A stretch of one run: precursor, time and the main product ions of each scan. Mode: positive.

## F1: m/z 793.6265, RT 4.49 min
81.022,10
94.023,13
207.158,4
220.167,7
221.176,100
222.183,28
250.179,87
266.170,22
362.300,25
408.307,37
408.337,15
748.641,10

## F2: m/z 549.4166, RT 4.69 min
89.060,100
107.052,7
132.989,14
133.085,22
177.112,4
298.346,6
385.187,32
388.325,18
464.311,17
468.221,22

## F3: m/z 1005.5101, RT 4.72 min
257.016,7
325.183,13
637.100,17
803.374,6
804.414,8
854.510,15
1005.513,100

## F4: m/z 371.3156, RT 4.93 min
60.056,20
71.085,12
73.045,20
83.051,5
101.058,39
111.044,100
129.053,56
205.158,3
266.997,13
289.160,17
355.068,21
356.069,6

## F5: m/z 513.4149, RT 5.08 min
133.088,100
235.134,72
329.204,32
371.157,33

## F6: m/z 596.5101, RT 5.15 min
89.059,27
164.921,14
203.105,10
225.148,29
283.045,11
297.314,24
327.201,18
351.218,22
374.966,9
385.382,5
416.039,18
429.048,6
515.282,9
579.488,32
596.507,100

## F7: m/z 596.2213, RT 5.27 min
88.074,24
123.946,5
147.068,21
221.085,4
267.001,29
281.052,100
282.062,22
326.970,6
355.075,8
356.069,11
415.035,42
416.039,14
429.187,11
503.104,17

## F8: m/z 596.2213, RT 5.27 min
93.069,18
147.065,20
185.779,6
281.053,100
281.235,6
283.175,24
297.078,16
355.072,4
371.103,24
415.038,49
429.086,11
503.112,48
504.109,8
511.857,6
518.116,17
519.137,26

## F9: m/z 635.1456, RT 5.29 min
284.048,1
329.243,29
329.885,2
338.345,6
360.062,3
374.101,6
375.109,6
402.252,5
441.231,8
495.150,5
517.812,6
599.439,8
635.147,100

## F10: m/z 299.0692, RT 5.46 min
281.053,100
283.048,37
284.047,28

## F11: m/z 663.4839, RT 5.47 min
69.044,58
228.986,14
372.990,34
400.973,26
495.262,4
525.894,11
551.325,100
552.332,43
607.395,74
621.114,17

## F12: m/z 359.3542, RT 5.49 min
65.040,6
73.048,3
83.086,5
91.054,100
191.104,7
268.299,82
341.013,4

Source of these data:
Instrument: 6560 Q-TOF LC/MS
Study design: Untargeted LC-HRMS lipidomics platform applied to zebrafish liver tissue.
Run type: pooled QC
Title: Lipidomics of zebrafish liver tissues
